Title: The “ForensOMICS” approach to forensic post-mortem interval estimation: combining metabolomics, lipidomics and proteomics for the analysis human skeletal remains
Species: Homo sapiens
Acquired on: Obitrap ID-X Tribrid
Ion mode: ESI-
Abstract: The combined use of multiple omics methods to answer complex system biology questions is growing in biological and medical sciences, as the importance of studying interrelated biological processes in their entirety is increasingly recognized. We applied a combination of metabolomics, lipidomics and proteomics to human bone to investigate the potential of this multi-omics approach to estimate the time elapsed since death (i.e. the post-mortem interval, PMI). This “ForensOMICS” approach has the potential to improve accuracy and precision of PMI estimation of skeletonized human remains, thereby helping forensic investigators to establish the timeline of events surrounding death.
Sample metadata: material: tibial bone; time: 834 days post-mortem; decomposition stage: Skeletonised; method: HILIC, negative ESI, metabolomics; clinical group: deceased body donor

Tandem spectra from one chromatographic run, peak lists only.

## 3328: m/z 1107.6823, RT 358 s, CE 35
1071.703 999
1027.670 393
814.338 294
494.376 287
406.694 279
183.017 274
225.071 256
613.158 247
117.041 162

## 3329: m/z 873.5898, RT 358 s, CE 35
112.985 999
870.246 280
711.478 222
323.947 208
681.459 201
474.061 196
139.106 171
120.098 152
112.981 151
122.984 134

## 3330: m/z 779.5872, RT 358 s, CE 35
733.581 999
476.420 390
494.431 280
524.439 146
130.087 102
425.274 79
474.797 73
168.113 64
678.329 62
363.334 58

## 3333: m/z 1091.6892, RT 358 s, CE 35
1045.676 999
1001.665 199
560.653 119
310.183 114
1047.908 112
491.474 101
213.956 97
267.042 87
157.951 73
109.143 68

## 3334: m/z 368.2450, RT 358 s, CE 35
324.091 999
224.076 353
296.097 308
199.044 252
251.997 179
268.065 147
177.209 136
237.269 134
285.175 128
213.967 120

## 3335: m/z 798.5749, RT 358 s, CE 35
798.575 999
760.601 918
112.985 374
521.449 252
158.975 247
387.732 226
520.445 223
386.398 220
469.112 211
604.775 199

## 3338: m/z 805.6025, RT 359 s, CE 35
759.597 999
520.445 411
502.435 373
550.456 178
627.517 157
130.086 75
168.113 69
425.274 64
186.123 58
350.340 41

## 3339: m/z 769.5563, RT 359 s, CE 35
733.582 999
769.556 898
476.419 502
494.431 427
524.442 230
545.474 140
372.301 131
398.414 124
369.825 124
645.912 122

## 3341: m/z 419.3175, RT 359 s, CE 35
89.024 999
148.956 511
357.282 506
375.275 392
284.931 267
132.989 237
202.196 215
159.081 205
407.869 204
68.049 201

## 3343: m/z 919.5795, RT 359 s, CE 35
158.974 999
100.933 704
115.920 612
741.605 109
597.774 93
618.022 92
881.245 92
478.679 88
324.299 87
345.997 82

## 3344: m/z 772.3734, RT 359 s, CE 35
594.381 999
462.284 839
158.974 719
100.933 675
726.476 475
115.920 296
734.581 204
444.184 180
380.382 159
505.913 141

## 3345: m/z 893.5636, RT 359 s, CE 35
158.974 999
100.933 492
115.920 402
386.770 317
728.029 267
328.227 247
329.312 247
385.430 234
160.201 224
226.203 217

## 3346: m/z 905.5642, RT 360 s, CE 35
158.974 999
100.933 787
293.103 342
416.356 337
312.696 335
704.988 329
437.299 308
115.920 293
234.760 291
389.319 289

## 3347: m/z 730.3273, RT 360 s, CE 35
684.435 999
462.288 976
552.339 801
594.385 593
158.975 445
115.921 273
100.933 160
556.064 139
201.971 137
125.891 128

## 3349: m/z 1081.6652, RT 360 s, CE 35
1045.684 999
1001.670 261
1039.944 203
472.114 200
248.737 199
975.329 178
452.678 172
259.322 154
144.071 138
116.073 120

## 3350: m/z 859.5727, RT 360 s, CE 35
112.985 999
245.809 328
630.144 299
195.781 284
724.871 274
263.706 271
158.042 262
261.922 251
254.232 241
251.856 241

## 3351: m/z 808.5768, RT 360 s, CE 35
762.609 999
762.428 596
672.358 426
630.526 413
468.216 371
745.573 327
481.077 323
475.177 317
553.727 312
150.193 291

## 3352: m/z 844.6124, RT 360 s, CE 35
759.595 999
520.446 395
502.435 363
550.458 240
100.933 226
834.686 192
287.280 176
184.780 164
722.666 161
158.975 160

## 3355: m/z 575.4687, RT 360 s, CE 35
575.469 999
555.944 57
121.892 55
167.861 55
387.798 52
185.835 51
248.837 50

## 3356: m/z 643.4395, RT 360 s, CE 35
451.376 999
597.373 722
507.318 557
123.056 412
295.123 380
465.274 345
150.865 340
209.081 331
391.830 320
550.164 314

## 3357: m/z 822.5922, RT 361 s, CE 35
283.332 999
284.078 977
254.154 794
164.792 758
106.844 514

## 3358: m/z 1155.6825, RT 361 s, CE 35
1119.708 999
1075.677 533
849.765 218
482.218 201
173.862 192
492.453 186
367.075 179
558.175 178
148.915 157
107.845 132

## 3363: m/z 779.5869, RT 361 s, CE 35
733.581 999
476.420 452
494.430 359
524.441 192
168.113 81
130.086 76
425.273 54
186.123 51
475.784 49
349.103 47

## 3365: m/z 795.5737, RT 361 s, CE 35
759.597 999
795.569 746
502.435 548
520.446 407
550.457 177
168.113 124
130.087 106
255.231 85
419.362 85
377.244 75

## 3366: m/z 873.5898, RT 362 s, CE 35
112.985 999
262.079 352
671.992 343
814.984 340
351.656 332
394.117 319
406.677 309
185.870 274
216.121 270
123.023 213

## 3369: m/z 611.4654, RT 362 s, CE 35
611.465 999
243.121 317
305.910 303
102.956 288
582.493 274
121.898 253

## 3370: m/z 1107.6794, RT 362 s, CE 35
1071.710 999
331.052 604
232.781 597
211.236 515
170.178 514

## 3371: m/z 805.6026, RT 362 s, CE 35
759.598 999
502.435 302
520.446 291
627.518 202
550.456 179
168.113 63
425.275 57
350.340 44
312.264 43
130.086 38

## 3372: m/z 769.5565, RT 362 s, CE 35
733.581 999
769.557 527
476.421 429
494.430 395
524.438 244
635.272 216
336.393 200
605.901 162
728.430 162
165.215 160

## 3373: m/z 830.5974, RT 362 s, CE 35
745.581 999
534.462 299
516.451 236
564.472 116
168.113 78
364.357 63
539.071 59
266.028 59
519.986 58
273.343 57

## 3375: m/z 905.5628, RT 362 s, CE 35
158.974 999
100.933 691
115.920 474
876.519 46
99.925 43
412.737 42
799.024 41
744.776 40
223.863 37
233.200 35

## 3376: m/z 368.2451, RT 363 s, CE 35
324.091 999
224.076 836
296.096 468
199.044 251
265.977 214
332.088 205
238.007 171
219.235 170

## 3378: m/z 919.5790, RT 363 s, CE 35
158.974 999
100.933 607
115.920 585
741.607 310
512.547 263
759.803 245
183.213 185
148.959 150
103.097 143
106.009 128

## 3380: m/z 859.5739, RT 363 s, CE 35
112.985 999
745.580 115
534.460 74
337.030 68
516.740 65
574.602 62
171.061 58
174.196 57
135.141 51
154.112 51

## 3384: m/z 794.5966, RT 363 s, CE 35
748.591 999
715.664 123
511.670 113
746.582 106
389.083 103
244.772 95
219.943 86
168.113 83
181.077 74
122.983 60

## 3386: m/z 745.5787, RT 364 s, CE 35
699.475 999
745.579 721
516.453 399
428.722 347
308.933 289
158.981 266
507.528 263
126.029 258
123.881 223
94.951 152

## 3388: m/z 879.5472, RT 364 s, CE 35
158.974 999
100.933 867
115.920 421
296.221 176
427.149 176
312.349 159
542.728 149
232.292 148
347.764 146
166.833 130

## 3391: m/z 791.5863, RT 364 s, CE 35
745.581 999
516.450 280
534.461 250
564.471 102
397.243 62
168.113 47
116.071 44
364.356 36
186.123 34
433.377 33

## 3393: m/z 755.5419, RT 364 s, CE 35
720.570 999
509.450 265
491.440 207
720.636 105
490.436 93
508.446 88
165.873 68
514.680 67
388.376 64
159.974 62

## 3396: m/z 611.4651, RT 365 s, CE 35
611.463 999
391.233 569
433.281 473
85.089 454
565.376 442
510.550 422
102.877 381
147.968 375
293.365 372
302.794 369

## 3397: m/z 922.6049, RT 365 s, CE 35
876.601 999
644.747 308
786.444 292
501.918 282
422.191 278
846.434 269
490.522 256
174.068 221
109.064 175
107.845 149

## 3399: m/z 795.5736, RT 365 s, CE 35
759.596 999
520.445 482
502.435 348
545.979 166
666.676 163
324.155 151
741.142 148
405.871 148
634.013 145
378.652 143

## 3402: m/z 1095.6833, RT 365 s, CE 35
1059.705 999
691.341 252
220.822 221
306.260 205
281.802 192
122.977 188
116.899 134

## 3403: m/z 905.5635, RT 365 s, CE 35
158.974 999
100.933 759
115.920 459
431.490 44
415.895 42
200.176 41
452.456 38
385.804 37
343.357 36
122.905 35

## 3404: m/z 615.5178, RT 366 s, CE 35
332.847 999
448.449 958
251.990 916
503.749 903
266.138 842
112.056 816
554.372 806

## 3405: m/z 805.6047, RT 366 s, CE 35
759.602 999
627.518 895
502.436 354
520.447 315
550.456 160
720.569 149
425.274 79
168.113 59
378.405 54
484.844 50

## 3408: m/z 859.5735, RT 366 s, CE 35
112.985 999
745.582 255
662.109 134
757.471 127
794.097 126
614.138 123
292.166 120
233.730 108
179.213 108
273.698 106

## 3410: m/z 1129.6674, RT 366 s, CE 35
1093.691 999
1049.664 271
314.973 167
536.249 165
558.617 164
278.714 140
511.468 140
481.400 129
157.206 127
172.052 104

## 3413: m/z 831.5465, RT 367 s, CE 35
746.585 999
785.612 606
112.985 310
528.451 225
546.461 205
535.466 160
517.453 148
797.800 145
776.438 143
576.471 138

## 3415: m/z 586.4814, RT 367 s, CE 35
586.482 999
164.071 522
206.081 198
147.044 100
540.352 83
480.296 46
317.125 41
442.261 37
184.142 36
129.918 34

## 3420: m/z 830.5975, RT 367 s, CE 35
745.582 999
534.462 330
516.451 187
564.469 134
340.387 74
231.205 71
178.958 70
145.026 64
122.951 60
137.933 60

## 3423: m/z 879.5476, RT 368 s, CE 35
158.974 999
100.933 827
115.920 525
736.891 176
276.810 175
503.543 165
181.781 152
194.072 152
223.760 134
181.813 132

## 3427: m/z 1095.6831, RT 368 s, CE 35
1059.705 999
1015.680 480
418.207 144
691.344 101
550.261 92
486.132 54
677.939 54
958.969 54
315.803 53
315.822 53

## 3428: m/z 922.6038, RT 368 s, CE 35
876.601 999
586.742 430
872.096 399
294.113 394
475.042 380
877.392 373
252.286 373
297.101 367
171.073 360
254.226 330

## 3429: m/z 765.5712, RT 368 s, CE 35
719.566 999
490.435 310
508.445 234
538.456 95
168.113 56
397.242 55
629.521 49
338.341 46
186.123 42
719.373 42

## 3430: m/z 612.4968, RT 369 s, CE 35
612.497 999
164.071 440
206.081 122
480.296 97
147.045 85
112.985 64
481.022 60
408.467 59

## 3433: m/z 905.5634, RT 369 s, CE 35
158.974 999
100.933 630
115.920 447
159.975 266
824.358 235
484.210 223
392.151 206
810.048 199
226.840 197
689.457 187

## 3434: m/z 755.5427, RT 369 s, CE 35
720.569 999
509.451 405
491.439 380
602.590 255
158.974 196
159.977 182
116.071 171
153.825 171
133.004 133
100.933 129

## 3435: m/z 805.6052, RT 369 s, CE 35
759.603 999
627.518 851
502.436 210
520.446 176
550.457 161
168.113 85
720.568 67
724.425 62
186.123 55
312.262 55

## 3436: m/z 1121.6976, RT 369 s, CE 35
1085.721 999
1041.694 427
672.600 110
413.081 108
442.251 107
798.477 97
196.225 83
122.971 82

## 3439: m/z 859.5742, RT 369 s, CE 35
112.985 999
675.492 261
527.186 241
192.778 219
152.867 213
121.848 212
183.223 203
123.026 193
149.824 186
123.937 176

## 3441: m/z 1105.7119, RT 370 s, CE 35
1059.705 999
1015.677 359
550.263 164
418.208 159
609.037 109
597.541 103
619.052 89
225.267 87
177.098 79
172.109 78

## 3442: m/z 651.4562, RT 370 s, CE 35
174.955 999
242.943 779
112.985 575
399.827 478
278.923 459
216.175 383
513.511 378
188.070 362
183.226 355

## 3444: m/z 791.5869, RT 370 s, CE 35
745.581 999
516.450 277
534.461 239
564.471 116
397.243 60
168.113 50
116.071 50
186.123 43

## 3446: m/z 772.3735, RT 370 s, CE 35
594.381 999
462.284 779
726.478 573
158.974 473
100.933 445
115.920 274
317.956 132
673.733 124
307.855 112
195.961 109

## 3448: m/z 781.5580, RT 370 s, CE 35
745.581 999
781.558 572
516.452 281
534.462 230
564.472 130
116.071 50
433.377 44
364.357 43
655.896 41
186.124 40

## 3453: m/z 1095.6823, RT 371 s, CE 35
1059.705 999
1015.679 322
418.207 194
997.667 86
550.261 72
593.726 69
691.340 67
803.733 66
356.810 66
744.025 65

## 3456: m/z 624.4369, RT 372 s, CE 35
624.437 999
534.898 120
197.856 105
588.456 94
274.015 92
192.933 85
164.846 84
181.015 81
80.007 78

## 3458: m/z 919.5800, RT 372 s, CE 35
158.974 999
100.933 649
115.920 648
741.598 118
679.770 85
412.292 84
631.566 83
174.970 76
600.928 75
152.997 72

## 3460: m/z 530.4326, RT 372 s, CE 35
84.008 999
515.481 232
219.217 205
109.022 190

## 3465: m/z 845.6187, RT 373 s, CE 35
760.600 999
516.449 181
517.455 176
535.466 156
411.258 150
200.083 126
762.477 126
211.831 111
212.782 105
194.964 97

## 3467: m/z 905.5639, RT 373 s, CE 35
158.974 999
100.933 818
115.920 425
144.922 312
308.310 257
663.901 254
657.009 245
635.404 237
344.674 235
397.463 234

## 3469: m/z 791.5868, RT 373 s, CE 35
745.581 999
534.461 260
516.450 257
564.471 98
397.242 60
168.113 57
116.071 50
186.123 45
364.355 28
433.378 23

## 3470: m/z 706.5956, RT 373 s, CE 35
660.594 999
257.212 633
122.870 416
140.008 306
148.005 281

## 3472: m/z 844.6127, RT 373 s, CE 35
759.596 999
516.451 350
534.462 263
564.472 142
411.259 71
158.974 60
364.356 55
168.113 55
186.124 42
100.933 41

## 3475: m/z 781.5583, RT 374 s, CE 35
745.582 999
781.558 656
516.451 345
534.462 326
735.588 242
168.113 87
564.474 85
212.036 60
122.923 54
141.922 52

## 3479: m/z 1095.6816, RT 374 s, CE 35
1059.706 999
1015.681 422
521.931 144
481.003 142
691.338 139
225.046 139
450.672 133
926.798 131
854.167 127
277.317 121

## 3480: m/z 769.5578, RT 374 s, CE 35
733.581 999
769.557 615
490.435 463
508.446 352
705.498 115
407.362 85
410.709 79
395.359 79
409.914 78
383.117 69

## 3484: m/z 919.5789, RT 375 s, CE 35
158.975 999
100.933 666
115.920 500
99.925 37

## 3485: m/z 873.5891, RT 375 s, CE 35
112.985 999
759.596 204
534.461 85
873.586 45
516.449 43
320.910 37
716.476 37
742.500 35
284.338 34
792.849 33

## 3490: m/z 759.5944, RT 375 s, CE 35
759.597 999
516.450 569
564.473 270
411.259 190
534.463 180
713.586 163
477.287 162
571.509 146
208.752 143
186.123 136

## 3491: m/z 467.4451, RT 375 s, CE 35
467.445 999
122.838 311
226.825 303
342.664 290
199.169 270
331.213 260
140.162 255
157.835 247
145.981 244

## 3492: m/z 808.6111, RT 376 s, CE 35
762.605 999
536.467 123
519.459 108
518.457 100
517.454 93
760.598 85
535.464 81
566.478 80
537.470 68
567.480 64

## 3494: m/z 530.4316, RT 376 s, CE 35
84.008 999
407.256 409
265.956 393
290.006 362
289.929 352
239.995 325
200.899 320

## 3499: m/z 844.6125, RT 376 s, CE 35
759.596 999
516.451 329
534.461 325
564.471 166
168.113 59
411.259 52
433.377 51
364.356 46
116.071 39
186.123 37

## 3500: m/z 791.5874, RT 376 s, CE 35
745.581 999
516.451 346
534.462 235
564.471 115
580.667 60
168.113 54
745.399 52
451.791 48
280.039 45
302.281 41

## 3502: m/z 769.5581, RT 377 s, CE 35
726.549 999
734.585 398
594.380 274
726.476 258
462.284 236
546.486 160
158.974 138
491.438 117
509.449 112
100.933 105

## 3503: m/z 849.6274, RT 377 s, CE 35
759.597 999
534.461 254
516.452 219
564.471 125
411.260 62
112.985 54
657.707 41
635.205 41
532.444 38
159.934 35

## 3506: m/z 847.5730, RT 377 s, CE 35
112.985 999
733.579 270
762.605 167
759.600 166
269.965 107
518.453 107
605.420 104
677.599 100
243.986 100
640.518 99

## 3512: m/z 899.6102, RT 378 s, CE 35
139.006 999
96.959 250
635.911 122
867.293 107
507.105 100
260.976 97
161.167 94
178.072 93
144.825 90
92.958 58

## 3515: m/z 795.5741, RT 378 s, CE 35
759.596 999
795.573 771
516.451 420
534.461 389
564.471 125
411.258 71
168.113 67
186.123 55
364.356 53
433.377 51

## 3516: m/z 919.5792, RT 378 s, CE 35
158.975 999
100.933 759
115.920 465
99.925 49

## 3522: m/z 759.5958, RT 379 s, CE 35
759.597 999
516.452 440
534.461 380
564.470 218
168.113 121
185.165 101
272.018 89
561.984 88
296.871 84
130.086 81

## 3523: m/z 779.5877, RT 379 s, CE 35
733.581 999
490.435 279
508.445 273
538.456 127
168.113 53
411.259 51
338.340 47
116.071 39
186.123 35
407.362 30

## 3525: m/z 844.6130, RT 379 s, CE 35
760.599 999
535.464 233
517.454 228
534.460 138
565.474 115
759.598 98
516.451 90
168.113 83
564.472 52
130.087 35

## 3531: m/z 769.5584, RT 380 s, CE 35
733.582 999
769.558 663
490.435 487
508.445 450
538.456 116
411.258 83
168.113 75
407.361 71
186.123 66
338.340 63

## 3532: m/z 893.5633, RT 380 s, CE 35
158.974 999
100.933 648
115.920 412
605.359 77
279.175 70
543.082 65
303.368 61
192.967 59
196.845 59
458.469 56

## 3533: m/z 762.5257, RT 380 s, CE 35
726.550 999
554.513 840
716.567 837
158.975 515
762.527 476
325.208 400
665.211 370
590.981 364
461.989 329
100.933 317

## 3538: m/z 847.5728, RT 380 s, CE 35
112.985 999
733.578 202
759.595 151
407.123 119
352.801 111
139.006 102
284.212 99
195.162 89
167.998 84

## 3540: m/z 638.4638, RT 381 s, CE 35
638.464 999
195.876 38
165.042 35
294.119 35
134.830 34

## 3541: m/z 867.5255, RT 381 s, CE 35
158.974 999
100.933 904
115.920 632
714.391 176
360.416 154
662.568 142
326.851 140
557.814 139
213.823 121
217.880 115

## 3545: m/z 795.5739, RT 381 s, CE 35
759.596 999
795.573 668
516.450 413
534.461 404
564.471 116
411.258 85
168.113 80
186.123 51
130.086 51
364.356 48

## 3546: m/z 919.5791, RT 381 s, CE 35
158.975 999
100.933 694
115.920 461
99.925 46
211.064 20

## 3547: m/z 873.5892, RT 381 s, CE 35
112.985 999
759.597 199
516.451 60
873.586 42
534.462 40
325.912 39
139.006 38
756.491 37
342.381 37
203.843 36

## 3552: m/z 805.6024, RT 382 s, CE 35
760.600 999
535.464 222
517.454 219
565.475 101
516.450 82
534.461 81
168.113 39
564.471 36
130.086 34
186.123 27

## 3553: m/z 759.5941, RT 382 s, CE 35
759.598 999
534.460 367
516.450 366
658.349 182
558.594 179
456.206 169
112.985 161
227.277 134
127.135 111
109.968 110

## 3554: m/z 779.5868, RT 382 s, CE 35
733.581 999
508.445 310
490.435 283
538.456 129
168.113 67
411.259 50
186.123 48
130.086 41
298.248 38
338.340 36

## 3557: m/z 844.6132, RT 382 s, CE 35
760.600 999
517.454 257
535.466 179
565.476 90
691.791 85
503.439 74
145.149 64
281.705 64
233.807 60
205.246 56

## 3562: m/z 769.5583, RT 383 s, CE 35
733.582 999
769.558 696
490.435 461
508.446 420
538.456 161
411.259 92
168.113 70
705.494 61
298.248 61
407.360 58

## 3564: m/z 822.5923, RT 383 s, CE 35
822.590 999
759.596 329
786.614 325
112.985 319
708.545 276
758.514 120
543.468 116
303.917 109
520.478 101
174.115 92

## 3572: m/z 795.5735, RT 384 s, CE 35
759.596 999
795.573 693
516.450 409
534.461 357
564.471 113
411.258 93
168.113 78
186.123 55
130.086 45
433.378 40

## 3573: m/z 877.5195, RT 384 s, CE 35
174.955 999
146.960 519
699.559 512
741.602 239
831.650 180
440.141 164
630.479 153
527.529 152
358.038 144
152.960 116

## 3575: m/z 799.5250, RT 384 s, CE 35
96.959 999
761.604 509
799.516 252
576.104 198
598.828 195
460.845 184
331.382 166
96.969 144
220.160 141
161.918 129

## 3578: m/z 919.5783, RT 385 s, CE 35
158.974 999
115.920 646
100.933 554
741.600 96
523.259 83
201.164 82
199.201 72
195.962 63
186.938 61

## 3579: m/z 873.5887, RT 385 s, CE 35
112.985 999
687.541 344
102.956 306
759.596 227
409.837 133
171.970 108
160.866 106
311.675 97
167.204 89
131.005 81

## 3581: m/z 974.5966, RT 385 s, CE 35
263.916 999
714.779 979
789.884 941
508.326 865
367.684 859
600.147 859
860.600 846
374.111 845
442.770 792
122.934 608

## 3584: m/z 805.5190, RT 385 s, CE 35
759.597 999
516.451 320
534.461 291
564.471 146
627.517 80
168.113 60
411.259 56
186.123 49
130.086 35
433.377 35

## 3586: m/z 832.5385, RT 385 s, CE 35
786.616 999
561.480 263
543.469 251
786.442 125
542.466 101
688.544 99
529.452 93
560.476 84
168.113 76
591.488 75
